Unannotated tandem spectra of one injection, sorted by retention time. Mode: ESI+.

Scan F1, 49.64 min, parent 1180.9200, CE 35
mz,int
581.3634,267
594.6862,205
676.6381,256
683.9736,321
737.4252,197
795.2373,187
810.4944,176
839.4965,519
922.3953,195
952.1090,188
958.4771,260
974.2266,221
994.9176,242
1007.7993,198
1035.9143,276
1049.9497,208
1061.4275,291
1145.3699,237
1153.5457,374
1158.3861,469
1162.5968,999
1163.9426,210

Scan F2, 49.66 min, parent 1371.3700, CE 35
mz,int
389.9388,205
739.3896,285
777.7112,119
876.3275,175
900.3362,258
991.2944,529
999.9995,320
1040.0002,147
1105.6772,819
1257.7150,276
1312.6331,531
1315.8263,999
1326.3802,101
1335.5099,101
1338.6609,772
1349.1355,816
1353.9968,154

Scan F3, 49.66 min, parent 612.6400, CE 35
mz,int
368.2685,214
375.3848,346
399.2622,149
413.3957,122
428.0897,229
431.9084,191
484.5773,643
501.1570,416
525.4847,375
526.4533,467
535.0886,324
550.2975,266
551.6697,649
554.8190,202
564.1644,96
581.6636,999
583.3972,290
584.5461,116
589.7302,669
594.3814,169
595.2137,160
596.7532,143

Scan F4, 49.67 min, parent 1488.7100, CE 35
mz,int
451.9622,94
558.5870,176
635.9703,65
882.8235,133
939.4865,212
982.0016,153
992.7642,104
1102.0847,116
1114.5208,141
1202.7405,272
1231.0349,104
1231.7527,160
1232.5542,162
1248.9000,577
1260.6932,387
1292.5214,323
1335.1604,114
1336.0828,396
1359.9402,170
1375.7822,699
1459.2943,999

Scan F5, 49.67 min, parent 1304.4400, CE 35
mz,int
460.3261,117
558.8269,425
561.7136,75
653.1915,238
678.5702,213
762.3113,79
803.6074,196
922.6448,390
1018.0454,119
1062.9098,89
1086.5427,151
1118.3201,429
1151.9125,298
1199.7397,124
1221.7247,101
1269.6763,475
1285.2578,473
1286.9983,999

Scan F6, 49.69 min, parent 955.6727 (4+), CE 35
mz,int
1872.8246,90
1891.8959,253
1903.2799,393
1905.0165,379
1912.1692,78
1913.1205,167
1920.7458,144
1934.7670,95
1942.9010,195
1945.7316,123
1958.7416,507
1966.8064,87
1978.6971,156
1980.6477,106
1982.0707,285
1985.1476,345
1988.6682,223
1990.6407,78
1991.9847,152
1994.0179,999
1996.6393,82
1997.5670,431

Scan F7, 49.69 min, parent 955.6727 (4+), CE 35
mz,int
820.1890,41
889.6762,56
915.4543,50
918.9693,43
1126.8435,85
1224.6318,65
1236.9705,60
1250.0181,44
1865.8949,40
1867.4652,38
1887.3693,205
1912.2845,47
1931.9532,162
1940.7670,45
1950.6068,999
1956.7186,318
1958.1116,76
1960.5035,303
1968.5946,484
1987.8651,55
1989.3427,150
1990.1946,167

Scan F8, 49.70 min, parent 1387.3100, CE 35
mz,int
607.7432,58
702.3472,92
933.3331,75
953.0365,151
1069.3290,352
1085.6346,103
1255.7913,94
1282.5298,999
1352.7373,141
1367.1169,55
1368.8020,181
1370.9038,85

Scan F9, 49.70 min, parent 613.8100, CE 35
mz,int
246.9594,56
270.8796,63
390.9404,239
465.3835,388
466.1959,69
483.1965,135
509.3954,105
528.3403,148
546.5005,481
552.1647,182
553.3120,116
580.4108,154
584.9833,67
586.2933,196
587.6481,172
595.1785,330
596.5228,999
597.3819,332
599.1838,373
603.8956,156

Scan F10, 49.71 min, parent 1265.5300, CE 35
mz,int
440.2536,436
610.4951,315
737.3860,280
848.6194,200
877.2997,245
891.4066,207
905.6101,212
923.7611,303
976.3429,201
1060.8352,297
1112.4543,385
1119.5190,374
1121.5874,504
1126.6211,248
1136.9215,999
1137.9158,216
1149.6721,435
1166.4990,628
1168.9036,587
1206.8231,244
1221.5288,204
1236.8408,437

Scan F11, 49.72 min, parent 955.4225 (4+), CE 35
mz,int
914.8666,224
918.6964,324
922.1736,323
926.5756,318
927.5769,323
937.8022,280
940.0042,673
942.2786,999
1146.0172,223
1159.9075,240
1181.1282,288
1183.5947,243
1186.1943,235
1187.2262,374
1192.8593,659
1215.6903,336
1219.0902,230
1229.9600,227
1235.1339,386
1236.3667,348
1240.8376,486
1894.8024,509

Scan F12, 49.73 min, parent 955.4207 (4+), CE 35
mz,int
918.3317,281
919.2883,271
923.1664,240
928.1019,347
937.1003,294
939.6631,249
940.3423,504
942.4902,999
1160.0494,269
1181.2119,440
1187.1931,450
1192.8367,603
1193.5496,320
1225.0054,450
1229.8838,399
1235.2112,724
1236.4028,371
1240.9241,296
1898.5969,423
1915.1398,265
1990.4948,628
1995.6278,578

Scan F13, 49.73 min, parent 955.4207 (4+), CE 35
mz,int
905.2420,282
914.8613,353
922.0598,281
926.4423,531
927.5213,262
939.9666,999
942.2527,928
944.3266,343
1178.0054,370
1181.0602,262
1186.9608,659
1191.8386,266
1192.8655,943
1219.0363,313
1224.9175,723
1228.7650,260
1229.5209,446
1234.5562,437
1236.1379,388
1240.9268,581
1919.1146,543
1969.4579,286

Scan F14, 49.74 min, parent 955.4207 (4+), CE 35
mz,int
913.2634,247
918.9063,233
922.0092,312
923.1248,239
926.2198,330
928.0034,243
937.8710,262
939.8585,340
940.5334,407
942.6580,999
944.6353,279
1177.9388,239
1181.2552,448
1187.3909,376
1192.8706,547
1193.6860,471
1224.5349,271
1225.4923,489
1234.9907,387
1235.8489,412
1236.6133,360
1240.8394,293

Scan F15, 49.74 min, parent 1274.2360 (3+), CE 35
mz,int
1190.6267,293
1192.9468,325
1196.3279,254
1202.4817,394
1206.1714,260
1234.5973,213
1236.4380,499
1242.7952,445
1247.3201,233
1248.8589,394
1252.5664,363
1255.9445,999
1258.6152,602
1261.9604,463
1689.4642,210
1770.5841,206
1779.6171,232
1788.5237,452
1789.3093,289
1933.8956,207
1995.8420,488
1998.0114,627

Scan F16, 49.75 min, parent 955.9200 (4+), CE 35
mz,int
918.4996,240
922.0634,280
923.2412,399
925.5016,228
926.5538,265
927.7568,307
936.8681,210
939.6889,333
941.6100,202
942.4377,999
1126.8910,350
1187.2302,330
1192.8695,417
1193.6060,204
1224.9158,357
1228.9692,195
1231.4705,220
1234.9719,484
1236.0911,206
1236.6914,197
1240.9778,377
1999.0695,327

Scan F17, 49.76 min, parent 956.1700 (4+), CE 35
mz,int
919.0469,363
921.9688,248
922.9519,444
926.5209,377
927.6219,497
937.1071,300
938.0201,311
940.0574,999
942.5593,930
944.5374,319
1127.2179,298
1186.9406,267
1187.7456,264
1192.9386,596
1193.7627,260
1213.2181,246
1225.4818,322
1230.5438,250
1235.7737,486
1236.7266,264
1241.3098,470
1970.9871,310

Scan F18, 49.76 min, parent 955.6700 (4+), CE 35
mz,int
916.2534,245
918.5489,346
922.8626,375
926.4467,270
927.4626,468
932.5201,269
937.0080,436
939.8067,534
942.3242,999
1126.7788,240
1180.8933,293
1182.1790,257
1187.1470,404
1192.4661,577
1193.0729,704
1234.9338,404
1236.1122,314
1240.8092,393
1965.2709,366
1966.6759,726
1969.5013,672
1997.8961,226

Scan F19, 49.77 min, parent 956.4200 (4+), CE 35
mz,int
918.6331,316
921.9407,301
922.9968,443
926.6046,228
927.6319,363
937.6486,252
940.2766,601
942.5715,999
944.3316,236
1127.0076,259
1181.1925,239
1187.5498,525
1192.2975,244
1193.0796,378
1193.7552,313
1224.7129,238
1225.3887,292
1229.7783,253
1235.1162,661
1236.5537,324
1240.9056,286
1986.3417,460

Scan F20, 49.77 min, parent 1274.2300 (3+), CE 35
mz,int
1187.1060,227
1190.5073,230
1192.9836,206
1196.5400,333
1201.2026,139
1202.4619,176
1225.2981,181
1235.9967,156
1237.0784,309
1243.1375,360
1248.9893,389
1253.0897,298
1256.0549,999
1258.5864,290
1261.8728,421
1689.4323,246
1739.1351,158
1770.7562,190
1779.9962,211
1788.6044,534
1789.3708,241
1992.6268,197

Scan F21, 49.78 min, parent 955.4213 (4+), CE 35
mz,int
908.7554,197
919.0118,210
920.2872,176
922.0938,263
923.3297,305
926.3353,268
927.6947,317
937.2297,279
939.6584,286
940.3199,462
942.5623,999
1127.1016,222
1187.3872,300
1192.3962,247
1193.3196,519
1225.2134,220
1234.9999,471
1236.1787,277
1241.0376,292
1241.6748,171
1863.2057,373
1903.8440,301

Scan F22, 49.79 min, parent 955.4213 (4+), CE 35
mz,int
918.2708,180
922.1973,400
923.2754,271
926.1765,231
927.4507,276
937.6477,256
940.0794,833
942.5820,999
944.3125,320
1126.9607,178
1187.1105,179
1192.9700,349
1193.7783,371
1224.6890,368
1225.6357,250
1235.1223,380
1236.2471,305
1237.1467,225
1241.2478,427
1965.8427,184
1978.2732,275
1979.6017,289

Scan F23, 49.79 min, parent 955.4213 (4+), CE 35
mz,int
918.6916,253
923.1370,297
927.1071,349
932.6382,232
938.3743,279
940.1268,673
942.6778,999
944.5538,365
1127.0217,284
1179.0645,213
1181.1484,255
1187.0950,233
1193.4058,604
1225.9039,260
1230.4075,244
1235.0576,213
1235.8080,376
1236.6750,305
1241.2142,345
1970.0071,546
1996.4401,330
1998.6749,264

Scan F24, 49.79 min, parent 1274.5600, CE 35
mz,int
1180.8969,135
1187.2129,207
1190.6277,221
1193.0804,187
1196.6423,275
1202.3467,153
1219.6278,152
1225.0742,144
1229.9045,187
1235.1335,218
1236.3658,281
1237.1323,212
1243.0116,473
1249.1171,317
1250.1809,158
1252.9537,235
1253.5570,210
1255.5544,224
1256.3259,999
1258.5968,309
1261.6351,150
1262.2437,368

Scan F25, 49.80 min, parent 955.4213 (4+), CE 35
mz,int
908.5078,250
923.0137,315
925.6322,250
926.4608,224
927.1351,244
932.5176,190
936.9980,197
937.8406,188
939.6445,663
942.3788,553
944.3154,275
1126.5624,333
1181.0923,176
1186.6991,525
1192.8247,999
1224.9360,444
1234.8818,398
1236.1091,426
1961.0577,197
1974.2736,301
1982.9076,267
1990.4879,234

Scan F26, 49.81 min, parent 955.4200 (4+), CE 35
mz,int
922.8072,117
926.4564,139
927.7126,93
937.8850,100
939.7219,194
942.0187,370
1126.6189,109
1176.1287,119
1177.1926,125
1178.2771,108
1183.5876,89
1186.7002,108
1192.8715,340
1224.8380,173
1228.7300,113
1234.8126,97
1235.8519,136
1240.7506,245
1984.1879,999
1989.7997,95
1994.9786,161
1995.8275,103

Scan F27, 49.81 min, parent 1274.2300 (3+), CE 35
mz,int
1186.8413,239
1188.0178,175
1190.7794,240
1196.5753,242
1206.4827,269
1235.2231,228
1236.8529,309
1239.4028,175
1242.7700,212
1247.2490,163
1248.9014,359
1252.9729,307
1256.1660,999
1258.7944,503
1261.9794,388
1689.8751,311
1780.1434,246
1788.7255,626
1789.5007,175
1961.3558,225
1963.2263,197
1984.1395,468

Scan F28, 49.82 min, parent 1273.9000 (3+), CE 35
mz,int
1186.6755,311
1192.4799,221
1196.3479,640
1216.7290,293
1219.3318,267
1224.6919,224
1230.0074,270
1242.9036,273
1248.8126,294
1252.3606,308
1253.0503,260
1255.7806,953
1256.4786,282
1258.6146,405
1261.6616,352
1689.5184,318
1739.0656,292
1770.5106,289
1779.5912,456
1788.6801,999
1822.8876,230
1986.8860,714

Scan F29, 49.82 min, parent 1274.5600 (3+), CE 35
mz,int
1190.5874,245
1192.9454,243
1196.5571,322
1235.4275,270
1236.4008,323
1243.1873,357
1248.8821,231
1249.5234,243
1252.9482,315
1256.0454,999
1256.7625,652
1258.8191,548
1261.8040,446
1262.4833,232
1689.8765,316
1739.1942,229
1780.4857,335
1788.3741,305
1789.3513,512
1964.6633,285
1972.0515,330
1997.3859,360

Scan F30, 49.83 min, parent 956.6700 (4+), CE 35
mz,int
912.5797,271
923.2143,642
927.6016,295
928.2628,368
937.8721,521
940.2156,900
942.4988,999
943.1675,708
944.8702,284
1127.0789,319
1182.2061,273
1187.1053,302
1187.8425,371
1193.2264,844
1225.1412,492
1229.4323,281
1230.4664,373
1235.0157,465
1236.0132,637
1237.0404,325
1241.3594,567
1928.5128,957

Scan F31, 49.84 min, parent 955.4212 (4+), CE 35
mz,int
921.6306,118
922.8400,181
926.4399,171
927.7432,206
936.9579,319
939.5806,213
942.0593,297
1126.6304,164
1186.7930,149
1192.3650,329
1193.0242,322
1224.5151,120
1230.0938,145
1231.0952,243
1234.5100,130
1240.7657,230
1944.0399,188
1970.6477,130
1980.8123,221
1981.7081,999
1988.0726,173
1996.0494,122

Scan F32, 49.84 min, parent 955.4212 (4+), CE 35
mz,int
918.8723,349
922.1799,341
926.7156,319
927.6621,373
937.4145,435
940.0101,445
940.6863,370
942.6490,999
944.5984,529
1127.1819,354
1160.0774,282
1187.5226,354
1192.8875,400
1193.8013,623
1219.3242,336
1225.3209,420
1235.0369,509
1235.9695,583
1236.8125,380
1241.0632,460
1989.6858,275
1992.0502,322

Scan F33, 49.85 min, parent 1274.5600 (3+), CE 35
mz,int
1193.0894,202
1196.8907,154
1202.8618,171
1230.2705,186
1235.8245,214
1236.9133,281
1242.9719,309
1249.2922,172
1253.2120,194
1256.2970,999
1258.2664,157
1259.1279,210
1261.9742,487
1690.1025,193
1779.6344,173
1780.4187,196
1788.5873,324
1789.5140,300
1939.7302,164
1942.5907,228
1956.7112,178
1976.8419,155

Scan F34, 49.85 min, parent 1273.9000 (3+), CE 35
mz,int
1186.7141,194
1192.5071,173
1202.3916,170
1219.0023,193
1229.1788,172
1230.3029,224
1236.3640,301
1242.8047,262
1248.8843,273
1252.9048,352
1255.8856,999
1258.4160,314
1261.7285,325
1551.9415,247
1689.4708,248
1779.6014,302
1788.2184,440
1788.9200,270
1960.1267,289
1966.7009,252
1978.6879,180
1994.1537,735

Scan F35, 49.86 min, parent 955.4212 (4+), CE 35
mz,int
922.6450,279
923.7009,369
927.1594,219
933.1904,249
938.4451,257
940.4704,638
942.9667,999
944.9765,418
1188.0651,253
1193.4764,256
1194.2008,393
1220.0072,378
1225.7742,362
1231.0583,236
1235.5408,484
1237.2222,278
1241.7458,473
1941.0330,245
1954.8405,928
1972.0632,649
1977.1578,311
1997.3453,313

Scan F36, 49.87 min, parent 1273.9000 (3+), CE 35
mz,int
1190.4111,472
1196.3922,340
1218.8301,272
1235.9967,527
1236.8721,353
1242.7998,408
1248.8861,362
1250.2898,266
1252.4319,266
1255.8129,999
1258.6918,522
1261.8351,293
1689.2045,239
1770.4501,233
1779.5529,371
1788.5807,824
1944.2107,252
1946.0197,671
1955.3705,294
1973.5863,301
1983.6165,419
1999.5035,550

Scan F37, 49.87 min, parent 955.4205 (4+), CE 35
mz,int
919.5827,309
923.2241,418
928.0308,593
933.1124,340
937.6213,397
938.6033,330
940.5764,999
942.8621,953
943.5647,354
944.8857,318
1181.4891,388
1187.4938,381
1193.3608,768
1194.1931,612
1219.8909,357
1225.4810,447
1231.2207,373
1235.7513,671
1236.9017,465
1241.4137,337
1955.2224,624
1995.5856,360

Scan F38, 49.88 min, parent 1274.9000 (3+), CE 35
mz,int
1187.5159,286
1190.9264,342
1196.7131,276
1202.8599,183
1236.5999,377
1237.4705,298
1243.3049,367
1249.1599,462
1252.9639,268
1256.1381,859
1256.7860,730
1259.3137,382
1262.2461,684
1552.2745,183
1739.5432,219
1779.9574,324
1780.8329,263
1789.2600,393
1790.0471,186
1944.5604,205
1976.3391,200
1996.8767,999

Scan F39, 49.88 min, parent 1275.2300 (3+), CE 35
mz,int
1187.4318,171
1191.4409,207
1197.2988,304
1202.9857,169
1236.1431,178
1236.9940,218
1237.7249,205
1243.5374,318
1249.3857,200
1250.3682,169
1253.8518,151
1256.6354,999
1257.3962,219
1259.3632,361
1262.5850,428
1772.0157,171
1780.4730,266
1789.5157,491
1790.5123,188
1980.1532,174
1982.0956,677
1992.0468,348

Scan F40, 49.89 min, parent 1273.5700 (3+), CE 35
mz,int
1176.1565,190
1190.1147,185
1192.9521,258
1232.4155,156
1235.6029,164
1242.7028,173
1248.6974,183
1255.6885,410
1261.7928,250
1689.5399,152
1788.2682,225
1790.6576,159
1869.9945,420
1903.0846,170
1914.1130,197
1919.1796,205
1940.4274,625
1965.1385,273
1970.4690,699
1971.7308,218
1979.3856,161
1993.4045,999

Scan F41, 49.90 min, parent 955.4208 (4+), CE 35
mz,int
922.5782,211
923.6168,364
927.7809,221
937.8250,232
940.6360,444
943.0159,999
944.8406,210
1127.5381,220
1160.5427,182
1181.7568,274
1187.2874,264
1188.1543,174
1193.2168,198
1193.9807,368
1219.7000,191
1225.6890,291
1229.9639,216
1235.5203,315
1236.3436,224
1236.9962,190
1241.8723,375
1946.8588,257

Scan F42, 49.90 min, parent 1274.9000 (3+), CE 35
mz,int
1187.2864,159
1190.9430,134
1193.3674,184
1196.8469,207
1202.8773,255
1230.6028,212
1236.8712,160
1237.7520,186
1241.2129,210
1243.2306,283
1249.1230,174
1249.8193,150
1253.0819,190
1256.3549,593
1257.0583,247
1258.7330,284
1262.2131,353
1779.9700,214
1780.8778,133
1789.0697,397
1789.9977,184
1993.7516,999

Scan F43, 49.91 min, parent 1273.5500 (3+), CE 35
mz,int
1148.6847,94
1196.2954,94
1198.9858,98
1235.7542,157
1255.9496,248
1788.5485,226
1920.9625,999
1927.2106,430
1936.3831,194
1937.3723,395
1959.1697,191
1966.2123,137
1967.3347,367
1969.1229,188
1970.7581,215
1975.1888,231
1981.9865,250
1982.7845,120
1983.6798,178
1984.9172,117
1990.8805,227
1996.0104,733

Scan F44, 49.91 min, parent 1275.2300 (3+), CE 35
mz,int
1188.0298,420
1191.4321,336
1196.9556,409
1203.1414,317
1225.2942,454
1230.5366,482
1235.9299,351
1236.7839,388
1237.4333,392
1241.8076,324
1243.4366,424
1249.3901,606
1253.2258,455
1253.9685,435
1256.4282,999
1257.0770,882
1259.2856,833
1262.4258,987
1740.0178,357
1789.3557,495
1790.1735,646
1940.3085,510

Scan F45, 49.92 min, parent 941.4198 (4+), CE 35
mz,int
898.2112,449
912.3969,455
913.3997,626
923.5740,461
925.6921,676
928.3704,999
930.0491,452
1107.9180,503
1163.5118,420
1178.3011,429
1181.0845,762
1183.6659,388
1186.9961,513
1192.9532,797
1193.7838,720
1215.8525,581
1217.5977,355
1221.7943,417
1965.1486,375
1975.7020,418
1992.8922,539
1997.5636,458

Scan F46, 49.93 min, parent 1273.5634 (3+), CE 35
mz,int
1187.4048,296
1190.8191,215
1193.7812,214
1197.1763,222
1211.4580,195
1224.0809,176
1230.1880,222
1230.9160,204
1236.6699,420
1237.5830,281
1243.0417,257
1249.3879,338
1253.1442,380
1256.3462,999
1257.0449,307
1258.9696,533
1262.3191,639
1690.0428,245
1780.5422,277
1789.0007,468
1789.9225,373
1960.9445,387

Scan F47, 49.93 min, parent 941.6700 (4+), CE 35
mz,int
887.7841,57
894.5405,57
907.9040,56
928.0485,72
1070.2720,62
1102.3159,60
1183.4456,50
1186.8247,54
1192.6173,80
1193.2721,123
1206.0925,61
1211.1113,60
1866.6608,68
1868.1503,117
1890.8005,76
1922.9803,999
1951.9851,198
1961.0490,69
1971.0013,60
1975.8934,94
1990.6888,271
1995.3065,50

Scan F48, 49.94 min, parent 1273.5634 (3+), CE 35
mz,int
1187.5967,567
1191.1732,370
1196.7574,407
1197.3798,373
1203.2432,341
1236.7505,533
1237.6648,516
1243.7733,371
1249.5393,494
1250.6240,342
1253.5936,503
1256.3545,937
1257.0653,999
1259.4316,862
1262.6930,914
1739.9177,318
1772.0663,347
1780.6956,326
1789.2468,563
1790.1340,736
1991.5785,324
1998.5570,418

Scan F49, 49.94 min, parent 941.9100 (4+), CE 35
mz,int
899.2623,206
904.7857,263
908.2488,232
923.7274,282
925.7925,331
927.9836,661
929.9964,173
930.6086,204
1181.5813,213
1186.7024,280
1192.9048,865
1193.5531,293
1205.9016,252
1215.9417,385
1901.8807,209
1920.9745,200
1938.2502,999
1958.3971,225
1972.9388,206
1982.4026,350
1986.5040,259
1995.0223,866

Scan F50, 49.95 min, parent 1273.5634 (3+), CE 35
mz,int
1196.5361,95
1200.1726,66
1252.8589,170
1256.0510,92
1258.3046,133
1721.1132,61
1747.3370,56
1788.3695,57
1846.6351,92
1895.2765,89
1957.8489,235
1961.8851,67
1968.3207,53
1969.1049,76
1980.8988,56
1982.0950,72
1986.0956,100
1990.0980,54
1994.1764,161
1997.0751,61
1998.0862,103
1999.4398,999

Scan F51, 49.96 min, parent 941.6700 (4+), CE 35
mz,int
908.7326,225
912.3126,342
913.0792,299
925.6636,508
928.0878,523
1107.9642,234
1180.9615,363
1186.7173,237
1187.5063,275
1192.9382,999
1206.0764,460
1212.4473,214
1216.0990,405
1217.1809,320
1221.9338,398
1895.1527,227
1925.6970,440
1929.8624,245
1948.0953,258
1956.3488,437
1993.4430,288
1997.4906,405

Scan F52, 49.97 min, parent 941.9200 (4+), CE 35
mz,int
902.0862,206
908.3082,303
909.1077,275
913.5142,345
924.2645,221
925.7663,688
928.3062,999
930.0303,413
1155.7153,299
1166.9689,221
1178.1189,382
1179.4475,251
1180.8400,337
1183.8665,250
1187.2001,562
1192.7659,655
1193.5513,747
1206.3666,277
1211.4584,361
1216.1321,971
1217.4414,585
1221.8838,457

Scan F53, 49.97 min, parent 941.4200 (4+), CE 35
mz,int
904.3779,280
908.7224,323
925.6310,705
928.0682,999
930.2017,230
1140.5405,265
1163.3252,230
1180.6649,370
1181.4141,310
1186.5942,332
1192.9663,703
1206.0295,401
1210.0728,300
1212.2839,216
1215.8744,285
1217.1649,369
1912.6912,523
1938.7101,222
1959.8821,753
1961.8777,557
1969.6654,261
1996.3802,265

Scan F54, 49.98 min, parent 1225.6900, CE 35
mz,int
573.7562,247
583.6484,160
684.2437,528
713.7816,215
760.3140,575
886.6082,602
931.5978,462
1007.1675,310
1015.8973,511
1034.5792,438
1074.7991,346
1094.8655,757
1095.5891,441
1100.4636,140
1119.6301,830
1132.6903,999
1154.4224,718
1174.0964,521
1194.8828,79

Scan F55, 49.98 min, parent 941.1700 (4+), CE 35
mz,int
908.9943,110
1104.2084,95
1167.1133,162
1848.9962,132
1872.9983,153
1903.8943,325
1916.8406,90
1918.9081,206
1933.2922,87
1940.1674,738
1948.0873,209
1973.1718,377
1975.5990,241
1977.8383,83
1979.1600,119
1980.3143,124
1985.1476,264
1987.9354,999
1989.9249,892
1992.4122,89
1994.4900,141
1995.2728,151

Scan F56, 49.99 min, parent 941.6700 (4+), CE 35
mz,int
909.1202,218
912.3405,218
913.3473,278
923.4254,311
925.4741,376
926.1031,263
928.1160,869
1154.9335,394
1181.0680,352
1192.8540,999
1200.0625,258
1205.8287,547
1210.1150,261
1215.9049,573
1217.0950,622
1221.6543,274
1222.3778,260
1905.4973,372
1927.7618,300
1946.4816,225
1977.5526,415
1998.6414,431

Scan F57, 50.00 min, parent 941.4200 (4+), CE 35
mz,int
901.8976,210
912.4446,256
925.6968,413
927.8726,999
930.1221,260
1077.4927,202
1174.3600,267
1180.8912,399
1186.8317,470
1192.6777,681
1193.3118,233
1205.7578,211
1216.0271,437
1217.0172,293
1221.8433,387
1927.3215,388
1974.0569,240
1976.2537,214
1978.5358,422
1980.3337,367
1987.0355,345
1996.0842,900

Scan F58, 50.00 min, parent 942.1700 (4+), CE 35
mz,int
899.3206,248
908.9108,313
912.5037,228
913.4174,341
925.7169,585
926.4876,267
927.8229,362
928.4991,602
930.3543,246
1180.9042,250
1186.9619,460
1187.9639,319
1193.1470,999
1194.0791,410
1206.0181,423
1211.8700,234
1215.7139,279
1216.4526,312
1217.3652,489
1222.0885,440
1998.0004,583
1999.3378,367

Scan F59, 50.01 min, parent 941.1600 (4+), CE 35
mz,int
902.6003,297
905.3323,279
912.1927,190
913.2108,234
927.9313,403
1126.6519,194
1177.4650,207
1180.6521,247
1192.6974,617
1200.1113,243
1212.0305,236
1215.4822,263
1216.8459,231
1844.5890,430
1898.4266,592
1905.4921,193
1939.8380,516
1950.9382,935
1957.9921,305
1983.7936,190
1986.2401,999
1994.9496,420

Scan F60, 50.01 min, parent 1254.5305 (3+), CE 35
mz,int
1168.2590,215
1171.6825,287
1177.6509,507
1181.0697,213
1183.6392,401
1186.8345,309
1187.7041,409
1192.7277,412
1206.0327,190
1217.2188,358
1231.0494,220
1234.1902,535
1237.0175,999
1237.6827,554
1239.9523,470
1242.5522,178
1243.2957,532
1710.6459,221
1770.9718,216
1779.5549,276
1789.1586,689
1939.1200,175

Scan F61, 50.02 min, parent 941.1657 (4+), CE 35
mz,int
898.7585,333
904.2855,324
908.7495,474
911.9437,316
925.6756,449
928.0303,730
1078.0667,321
1157.0881,305
1180.7272,382
1186.7266,300
1192.7382,971
1193.6058,389
1205.7651,373
1215.9336,377
1216.9252,808
1934.0095,680
1937.6433,434
1956.1434,365
1973.9078,310
1984.7732,999
1987.8772,354
1999.5251,622

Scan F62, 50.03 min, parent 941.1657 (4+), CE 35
mz,int
907.8366,244
908.8458,299
912.2573,229
913.4616,369
921.3929,274
923.5146,396
925.9008,558
928.3854,999
930.2914,269
1180.9751,280
1186.6736,235
1187.3580,449
1193.3379,852
1194.3284,262
1200.2483,219
1206.0637,430
1216.3606,639
1217.3660,390
1222.3079,614
1953.9164,418
1975.3420,238
1990.8141,410

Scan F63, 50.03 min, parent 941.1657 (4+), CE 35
mz,int
887.9077,85
912.9233,108
923.3125,94
924.1752,161
925.5235,129
927.8632,177
1069.9639,138
1078.0571,94
1183.3989,96
1192.8010,282
1216.0071,107
1885.3219,149
1951.6121,115
1960.1766,86
1963.2043,822
1978.4856,87
1981.4091,235
1983.8815,208
1989.6229,162
1992.8795,89
1995.8792,171
1999.7527,999

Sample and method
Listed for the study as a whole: food metagenome, blank sample
Instrument: LTQ-FT (Thermo Fisher Scientific)
Sample: organism: food metagenome; food: Bread
Data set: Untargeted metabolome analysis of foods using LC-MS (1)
